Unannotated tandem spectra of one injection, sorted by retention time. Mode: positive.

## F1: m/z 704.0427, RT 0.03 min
308.9442=53
367.1725=58
376.9834=59
403.2022=63
602.0170=107
644.0137=999
645.0143=261

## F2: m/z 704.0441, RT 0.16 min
370.9237=49
395.9658=50
466.9630=61
498.9368=95
514.7118=52
517.8763=63
602.0259=131
644.0134=999
646.0047=58
685.9797=79

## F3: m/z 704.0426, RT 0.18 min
84.0783=76
354.8640=47
446.9532=49
507.8893=50
526.8560=50
576.9788=47
602.0308=60
644.0162=999
645.0270=140

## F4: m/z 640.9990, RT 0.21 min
241.9740=99
256.9799=101
298.9449=95
299.9379=88
309.1375=94
354.9925=99
375.2616=120
383.0260=94
456.0067=88
471.8206=92
521.3497=103
531.0454=90
540.0009=150
550.7941=105
602.0267=999
604.0327=85
622.0248=91
623.9948=84

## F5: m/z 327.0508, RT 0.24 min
82.9445=67
142.9431=66
150.0130=136
164.9302=999
186.9103=207
191.0378=99
191.0741=65
200.0011=81
203.0510=407
204.9265=107
214.0045=90

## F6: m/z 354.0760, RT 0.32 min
136.0583=46
146.0112=47
156.0784=106
164.9294=439
172.0378=166
173.0396=58
174.0131=685
174.1460=61
177.0258=82
187.0735=54
192.0278=59
192.0679=46
202.1820=51
203.0520=999
203.1869=46
204.0550=129
209.0893=45
221.1374=46
223.1039=46
233.0501=44
243.1121=71
269.1170=62

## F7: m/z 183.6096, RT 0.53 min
83.0627=58
86.0962=41
91.0526=184
93.0435=97
95.0501=81
110.0701=999
111.0733=52
116.0730=41
119.0495=80
123.0375=70
136.0743=157
138.0618=46

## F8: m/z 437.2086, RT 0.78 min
86.0951=57
110.0695=550
136.0744=620
156.0759=836
157.0789=56
203.1019=999
204.1058=127
207.1122=218
391.2066=56
437.2140=339

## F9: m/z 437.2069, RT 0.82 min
110.0705=413
120.0800=75
136.0739=754
137.0790=82
148.0562=78
156.0745=859
157.0752=48
169.0581=156
173.1259=61
182.0782=51
200.1384=53
203.1008=999
204.1044=126
207.1066=270
210.0546=47
213.1245=146
251.1421=44
269.1638=93
358.2014=49
391.2056=78
392.2180=63
437.2075=394

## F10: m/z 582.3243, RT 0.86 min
84.0801=57
129.0652=54
129.1010=999
130.1042=76
212.1014=61
215.1381=600
216.1412=84
240.0980=70
240.1332=277
333.1581=41
343.2344=112
351.1672=121
368.1939=94
465.2483=101
582.3275=709

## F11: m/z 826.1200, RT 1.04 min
188.0693=330
205.0958=86
622.0281=999
623.0304=131

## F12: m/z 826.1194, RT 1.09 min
188.0695=306
205.0968=81
622.0296=999
623.0333=138

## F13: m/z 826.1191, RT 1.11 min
188.0697=330
205.0945=116
622.0287=999
623.0321=133

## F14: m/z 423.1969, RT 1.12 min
110.0698=96
116.0678=69
128.1049=999
129.1007=200
130.0457=62
148.0585=83
164.0986=49
167.1163=61
188.0708=50
190.0705=116
194.1185=55
203.1015=54
215.1341=70
226.1493=54
230.1411=273
261.1419=141
262.1433=45
293.1428=68
303.1524=309
304.1588=45
339.1577=220
387.1871=47

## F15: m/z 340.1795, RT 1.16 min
110.0701=999
111.0750=120
130.0475=156
147.0730=133
155.0907=762
168.0743=196
186.0876=177
221.1030=207
227.1037=152
231.0865=115
244.1327=91
248.1129=113
249.0959=412
260.1143=119
266.1241=628
267.1271=143
287.1240=203
288.1085=653
305.1366=729
306.1187=142
323.1446=498
324.1489=95

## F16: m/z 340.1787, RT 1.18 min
110.0709=999
123.0548=74
129.1010=90
130.0482=101
147.0750=231
155.0913=500
156.0934=88
158.0949=79
176.0764=73
221.1046=116
227.0992=120
244.1284=137
248.1170=133
249.0965=419
260.1171=168
266.1238=603
287.1237=195
288.1101=364
289.1072=78
305.1369=360
323.1454=507
324.1490=79

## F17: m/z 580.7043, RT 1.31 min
127.0559=97
130.0488=249
133.0584=124
147.0760=251
156.1008=123
201.1226=999
202.1225=99
203.1015=142
215.1457=139
217.0777=99
229.1166=127
240.1256=90
244.1204=90
245.0786=267
256.0900=106
262.0978=151
264.1070=97
286.1379=133
346.1253=95
352.1453=89
367.1179=92
426.1579=108

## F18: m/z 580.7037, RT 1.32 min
102.0549=221
129.1020=239
130.0477=295
133.0564=122
141.0993=135
147.0750=256
156.0997=102
199.0651=113
201.1226=999
202.1219=137
227.0641=130
228.0976=102
229.1191=148
240.1315=193
245.0782=140
254.1075=150
256.0900=187
262.1036=195
314.1047=116
346.1187=108
354.1061=173
426.1602=138

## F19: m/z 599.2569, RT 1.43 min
116.0721=55
136.0744=117
188.0894=87
203.1016=999
204.1038=180
206.0992=46
207.1122=140
249.1224=176
262.1059=53
277.1125=77
285.1265=47
333.1454=79

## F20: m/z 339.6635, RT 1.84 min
110.0518=46
130.0501=45
134.0707=106
155.0885=49
165.0757=63
180.0839=57
189.0748=133
190.0608=239
217.0430=48
217.0726=211
218.0561=76
218.0836=67
227.1003=73
234.1215=51
235.0802=999
236.0846=97
243.0810=46
288.1106=54
294.1133=52
304.1043=422
305.1045=173
322.1111=125

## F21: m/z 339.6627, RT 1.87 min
110.0717=130
130.0473=80
147.0764=72
155.0875=73
165.0716=124
168.0304=111
180.0757=235
189.0741=137
190.0627=179
191.0631=69
193.0684=122
197.1283=93
207.0840=70
217.0730=121
218.0518=94
235.0836=999
236.0786=127
287.0831=69
288.0813=68
304.1013=508
305.1005=120
322.1136=247

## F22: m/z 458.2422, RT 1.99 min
110.0709=97
129.1004=475
131.1220=174
181.1349=158
183.1202=110
187.1097=94
187.1411=128
195.1150=215
203.0787=81
203.1032=999
204.1118=95
213.1254=161
226.1446=88
239.1546=144
240.1365=178
241.1408=83
245.0762=95
245.1197=151
355.1364=84
356.1464=95
373.1780=169
444.2468=183

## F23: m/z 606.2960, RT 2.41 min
147.0749=135
173.1278=43
203.1027=62
204.0832=58
215.1410=60
217.0806=45
227.1024=115
231.0953=43
243.1346=40
244.1293=999
245.0747=59
245.1312=145
281.1504=54
328.1122=42
346.1240=55

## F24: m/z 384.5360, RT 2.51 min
84.0427=77
101.0709=140
110.0700=999
155.0919=600
166.0584=74
183.1498=145
199.1073=87
207.1246=192
208.1080=74
209.0924=75
217.1174=216
219.1082=82
235.1185=354
237.1245=171
249.0982=256
259.1362=320
266.1249=759
267.1270=89
296.1621=79
315.1542=153
345.1678=137
363.1771=357

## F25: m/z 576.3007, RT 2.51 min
110.0702=128
120.0794=68
155.0918=127
183.1488=85
217.1176=761
218.1210=86
226.1180=78
235.1180=342
249.0956=74
259.1339=138
266.1244=334
314.1700=999
315.1719=173
331.1611=147
363.1774=396
364.1803=68
405.7156=82
419.7203=114
428.2126=226
500.2369=121
573.3160=167
576.2971=90

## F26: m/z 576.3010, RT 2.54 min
110.0696=188
155.0910=187
195.1114=93
207.1238=82
217.1182=955
218.1204=90
235.1165=381
245.1276=84
249.0987=93
259.1324=132
266.1239=369
314.1701=999
315.1556=130
315.1703=150
331.1615=126
363.1759=450
364.1793=75
391.1664=72
419.7179=125
428.2154=271
500.2355=140
573.3144=128

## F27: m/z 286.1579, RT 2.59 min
84.0434=97
86.0957=45
98.0592=44
102.0539=152
110.0729=52
120.0797=90
129.0641=77
152.0996=42
170.1160=119
171.1215=43
185.1623=41
196.1282=49
197.1280=329
198.1283=90
213.0849=145
215.1383=999
216.1353=92
243.1353=56

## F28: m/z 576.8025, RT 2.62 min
110.0696=99
155.0907=181
195.1096=82
207.1263=76
217.1194=754
226.1175=80
235.1183=268
245.1287=182
249.0962=80
259.1357=90
266.1249=336
314.1702=999
315.1571=129
331.1615=162
363.1770=370
405.7189=111
419.7228=87
428.2153=292
468.2483=90
500.2380=165
573.3173=102
575.2834=114

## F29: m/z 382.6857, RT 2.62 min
84.0424=98
101.0702=88
110.0701=999
120.0794=109
147.1113=188
155.0916=409
166.0603=102
167.0797=249
181.0953=129
183.1496=107
195.0771=228
196.0597=194
207.1211=169
217.1244=224
235.1177=272
237.1252=199
244.1635=382
249.0984=232
259.1351=237
266.1248=756
315.1538=149
363.1764=339

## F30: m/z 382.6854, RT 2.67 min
84.0463=186
110.0697=988
130.0857=179
147.1115=212
155.0916=661
167.0794=184
178.0483=193
181.0974=160
195.0762=257
196.0586=175
199.1090=156
207.1240=359
208.1067=189
217.1266=328
235.1179=365
244.1642=656
249.0965=421
259.1338=380
264.1332=155
266.1238=999
315.1544=181
363.1773=404

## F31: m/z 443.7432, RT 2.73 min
110.0716=83
166.0580=154
183.1469=83
201.1221=164
207.1242=215
209.0887=116
213.1244=131
217.1159=999
218.1254=105
230.1099=92
235.1177=871
244.1658=104
247.1044=88
266.1233=208
276.1058=84
294.1125=78
314.1707=411
326.1638=72
339.1960=88
363.1772=568
364.1772=92
391.1721=163

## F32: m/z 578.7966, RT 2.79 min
110.0704=86
183.1481=50
203.1014=73
209.0911=97
217.1189=999
218.1209=87
226.1193=108
227.1179=57
231.0988=89
235.1180=185
244.1300=149
245.1331=59
259.1344=61
266.1253=149
314.1697=390
315.1529=93
332.1594=61
363.1774=107
428.2166=61
429.2188=92
469.2052=70
578.7925=120

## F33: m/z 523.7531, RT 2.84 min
110.0700=170
129.0682=57
129.1025=226
133.0593=216
198.1211=142
199.1020=71
213.1191=57
217.1161=999
218.1161=110
226.1216=79
227.1174=139
231.0943=81
244.0900=110
244.1257=137
314.1677=114
327.1649=126
344.1801=60
355.1599=68
394.1539=139
456.2076=72
474.2183=69
490.2856=65

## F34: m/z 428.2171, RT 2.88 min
110.0701=661
155.0922=250
166.0602=396
197.1282=249
199.1073=158
207.1237=280
217.1174=530
235.1183=414
241.1097=186
252.0810=248
259.1341=160
266.1238=464
269.1064=999
270.1082=205
296.1645=160
302.1432=318
324.6529=240
363.1749=360
366.1729=173
380.1721=564
391.1721=194
397.1653=584

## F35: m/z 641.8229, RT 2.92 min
166.0595=99
207.1248=59
217.1171=710
235.1183=275
241.1078=50
244.1303=55
266.1278=92
269.1065=295
314.1693=999
315.1729=141
324.6602=56
363.1768=189
364.1789=51
366.1693=58
380.1730=182
380.6697=97
391.1672=60
397.1669=213
398.1639=67
485.2377=61
485.7368=56
573.3170=68

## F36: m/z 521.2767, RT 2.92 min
129.0997=360
130.1050=70
133.0592=157
151.0828=80
183.1079=65
197.1303=135
199.1081=140
201.1230=201
217.1171=999
218.1205=63
226.1190=80
229.1163=128
231.0978=203
241.0852=96
244.0913=180
244.1252=186
245.1129=540
259.0923=82
279.1351=85
337.1450=73
346.1597=70
354.1775=64

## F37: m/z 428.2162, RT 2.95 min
110.0704=907
155.0930=449
166.0630=331
181.0962=193
183.1473=402
197.1292=202
199.1084=208
217.1170=525
235.1188=428
241.1139=227
252.0826=163
259.1346=191
266.1240=524
269.1068=999
270.1037=179
296.1622=237
302.1509=212
324.6512=245
363.1747=315
380.1721=504
391.1698=163
397.1649=560

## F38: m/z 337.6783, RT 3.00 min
84.0418=50
104.0511=43
110.0707=52
115.0878=92
129.1018=86
130.0491=476
131.0523=50
136.0745=426
143.1158=615
144.1212=53
147.0754=749
148.0786=54
171.1136=58
198.1194=48
227.1008=295
228.1043=63
233.1271=638
234.1318=163
244.1277=999
245.1310=205
261.1253=149

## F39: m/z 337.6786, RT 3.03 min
110.0703=42
130.0495=477
136.0736=333
143.1162=529
144.1183=62
147.0754=709
171.1116=49
227.1008=328
233.1264=644
234.1321=75
244.1280=999
245.1319=163
261.1231=136

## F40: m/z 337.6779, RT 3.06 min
84.0786=91
129.1001=113
130.0481=399
136.0746=407
143.1155=496
144.1163=62
147.0759=684
171.1119=53
181.0922=44
183.1204=60
197.1320=51
223.1514=43
227.1000=353
233.1262=533
234.1318=86
244.0905=56
244.1281=999
245.1307=170
251.1372=74
255.1044=55
261.1225=139
272.1375=200

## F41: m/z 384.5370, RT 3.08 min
84.0428=109
101.0703=121
110.0708=999
127.0846=434
129.1008=117
155.0842=513
207.1243=139
208.1099=106
209.0951=119
215.1393=914
217.1161=119
235.1201=380
237.1301=139
249.0996=244
259.1341=299
266.1245=761
269.0958=125
272.1609=172
315.1483=110
345.1685=103
363.1792=323
364.1840=101

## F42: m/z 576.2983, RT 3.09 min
120.0798=290
127.0859=459
175.0890=873
183.1484=461
201.1241=205
203.0842=514
211.1451=246
217.0810=211
217.1288=794
226.1195=309
227.0664=245
235.1181=281
245.0754=277
245.1268=532
247.1266=233
314.1711=608
331.1596=558
363.1746=269
428.2130=999
573.3162=347
574.3162=206
576.3022=250

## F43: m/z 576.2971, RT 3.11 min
120.0807=399
127.0862=220
175.0907=298
183.1474=232
203.0833=292
216.0961=198
217.0830=184
217.1306=809
226.1193=409
235.1208=212
244.1264=187
245.1262=448
266.1157=339
314.1689=472
331.1581=524
363.1770=295
428.2095=999
429.2169=228
447.2578=633
448.2595=186
530.2950=368
558.2885=251

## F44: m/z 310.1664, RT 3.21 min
84.0809=111
104.0519=149
115.0856=42
120.0789=400
129.1009=225
130.0859=403
147.1114=591
153.1016=45
181.0963=72
209.1318=72
217.1323=394
218.1382=72
226.1523=239
227.1363=80
244.1646=999
245.1299=102
245.1670=163
300.1683=235

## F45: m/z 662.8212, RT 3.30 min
102.0538=268
110.0694=217
129.1003=279
156.0777=246
185.0922=191
197.1274=307
203.1000=999
217.1190=249
227.1011=197
231.0973=410
235.1194=195
244.1229=195
245.0766=547
251.1495=242
314.1661=270
328.1138=188
346.1233=411
363.1784=173
398.1237=447
416.1306=189
622.0298=802
662.8222=620

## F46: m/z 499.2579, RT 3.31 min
110.0705=169
155.0912=160
181.0963=132
191.0815=190
199.1086=61
209.0924=85
217.1174=920
218.1207=106
266.1261=151
296.1558=86
300.1475=61
314.1696=515
315.1730=83
318.1571=111
346.1517=554
347.1525=91
363.1766=471
364.1820=90
446.2169=305
447.2189=69
474.2094=999
475.2149=248

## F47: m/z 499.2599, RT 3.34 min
110.0698=264
155.0905=118
181.0970=78
191.0810=224
209.0906=98
217.1172=968
218.1190=89
240.1334=86
266.1241=180
296.1581=67
302.1631=60
314.1696=558
315.1726=76
318.1552=100
346.1500=570
347.1519=120
363.1784=493
364.1781=99
387.1988=87
446.2143=276
474.2081=999
475.2097=214

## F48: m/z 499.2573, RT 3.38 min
110.0700=371
129.1013=222
155.0927=435
173.0904=147
181.0949=201
183.1501=182
191.0818=314
199.1076=139
211.1461=150
215.1387=218
217.1179=932
229.1531=202
240.1340=219
266.1219=170
302.1609=181
314.1685=654
346.1501=605
359.2043=180
363.1764=615
446.2133=228
474.2103=999
475.2139=313

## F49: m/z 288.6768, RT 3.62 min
95.0610=45
110.0707=999
111.0747=48
116.0696=135
138.0659=58
178.1329=652
179.1357=64
206.1268=72
223.1547=455
224.1579=73
251.1480=176

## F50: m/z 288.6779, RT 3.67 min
95.0589=58
110.0704=999
111.0723=65
116.0696=171
178.1333=589
179.1387=54
206.1281=77
223.1547=431
224.1591=80
251.1499=138

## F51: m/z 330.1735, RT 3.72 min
86.0988=93
110.0688=80
116.0692=208
120.0791=466
130.0609=118
141.1030=378
142.0999=106
143.1177=462
148.0591=133
149.0574=89
155.0917=141
169.0971=170
169.1316=140
171.1119=390
217.1335=999
225.0963=113
227.1088=153
245.1129=733
245.1581=87
246.1181=108
268.1615=144
298.1546=104

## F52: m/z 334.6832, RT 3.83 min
86.0958=115
125.0692=198
139.0854=54
141.1002=225
150.0547=51
156.1004=405
167.0798=557
168.0840=59
183.1115=132
183.1469=71
184.1056=240
195.0758=209
201.1221=999
202.1253=92
212.1012=417
229.1541=431
230.1551=66
239.1369=186
263.1364=61
267.1312=60
309.1432=218
326.1694=48

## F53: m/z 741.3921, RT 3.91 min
155.0802=135
183.1504=147
187.1081=128
211.1445=320
217.1299=189
229.1568=139
230.1152=530
244.1286=420
245.1231=230
252.1362=184
326.2115=136
337.2218=228
365.2156=161
439.2885=195
440.2575=156
484.2922=423
497.2637=145
512.2880=365
513.2835=184
594.3297=260
618.3643=176
741.3909=999

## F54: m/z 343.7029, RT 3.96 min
112.0872=374
113.0693=191
120.0812=126
127.0854=198
154.0959=166
155.0818=230
156.0739=271
157.1042=244
164.0879=115
169.1080=817
170.1117=143
186.1348=519
197.1035=268
199.0878=129
214.1295=999
215.1403=125
217.1297=262
225.0984=117
229.1568=372
266.1617=112
294.1517=97
311.1773=226

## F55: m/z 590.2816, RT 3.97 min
183.1481=126
197.1267=90
199.1068=406
200.1090=77
217.1330=169
227.1036=631
229.1178=234
229.1490=143
230.1135=133
237.1222=121
245.1277=244
247.1268=134
263.1473=237
279.1326=109
344.1820=750
345.1875=144
350.2079=265
477.2005=417
478.2097=90
491.2516=89
588.3073=166
590.2827=999

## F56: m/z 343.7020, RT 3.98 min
112.0868=459
113.0722=273
115.0874=297
143.1197=205
155.0807=390
156.0781=420
157.1021=228
164.0795=330
169.1079=980
180.0728=225
181.1054=255
186.1343=346
187.1428=183
197.0775=177
197.1011=525
214.1281=999
223.1578=204
225.0953=292
229.1553=429
235.0805=190
253.0895=308
311.1858=195

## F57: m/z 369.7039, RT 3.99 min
110.0687=522
116.0706=510
123.0568=177
132.0796=131
134.0695=205
152.0813=999
178.1310=217
180.0753=174
202.1331=156
206.0906=144
218.0903=262
223.1535=374
236.1016=827
247.1520=372
251.1465=298
254.1124=217
264.0966=388
265.1639=195
272.1219=247
293.1627=442
294.1581=158
349.1874=245

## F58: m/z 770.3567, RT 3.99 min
86.0959=49
183.1451=43
197.1266=58
213.0929=64
226.1097=45
229.1546=74
230.1121=999
231.1161=119
241.0830=43
244.1290=224
245.1353=51
326.2112=44
329.0963=287
329.1803=64
414.1864=54
425.2343=48
439.2921=40
440.2520=78
441.2493=46
442.1814=330
443.1821=84
541.2489=93

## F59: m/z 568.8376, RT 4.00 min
115.0848=51
129.1002=68
133.0594=64
169.1322=57
197.1278=47
198.1227=100
213.0854=202
226.1172=411
227.1194=53
230.1120=999
231.1147=101
243.1342=61
339.2020=203
340.2035=45
440.2508=41
468.2444=325
469.2465=76

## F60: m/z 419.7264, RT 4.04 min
120.0777=101
127.0883=86
133.0592=136
155.0799=999
156.0847=61
183.1472=616
184.1514=108
213.0847=475
217.1331=810
218.1364=63
224.1409=61
230.1121=939
240.1683=266
245.1274=264
252.1312=416
302.1496=105
337.2235=430
338.2249=76
365.2160=221
371.2058=79
399.2047=165
400.2069=69

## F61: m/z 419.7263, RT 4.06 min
120.0801=95
127.0856=221
133.0598=73
155.0804=999
156.0841=97
183.1480=730
213.0869=403
217.1323=788
218.1365=112
230.1125=957
240.1701=226
241.1716=74
245.1289=435
246.1279=79
252.1332=387
302.1522=103
337.2223=654
338.2248=77
365.2159=216
371.2074=86
399.2019=325
400.2021=79

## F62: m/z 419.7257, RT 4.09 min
120.0795=100
127.0850=129
133.0593=95
155.0804=999
156.0876=89
183.1481=906
213.0867=450
217.1319=797
218.1357=185
224.1403=81
230.1124=849
231.1125=102
240.1709=204
245.1276=358
252.1325=448
285.1924=86
302.1467=115
337.2221=499
338.2263=88
365.2146=121
371.2069=86
399.2019=239

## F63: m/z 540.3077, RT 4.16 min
141.1005=135
155.1164=183
167.1156=82
183.1119=153
183.1511=139
195.1130=107
200.1383=730
201.1425=99
211.1428=189
215.1377=999
216.1404=116
228.1348=79
230.1137=75
294.1818=84
308.1957=169
312.1890=66
316.1860=76
391.2310=116
409.2453=108
426.2713=70
440.2507=61
537.3030=106

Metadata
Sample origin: Staphylococcus aureus
Mass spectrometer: impact
Time: 2.5 h
Strain: LAC
Method: positive polarity, MS2
Medium: RPMI + 10% LB
Study: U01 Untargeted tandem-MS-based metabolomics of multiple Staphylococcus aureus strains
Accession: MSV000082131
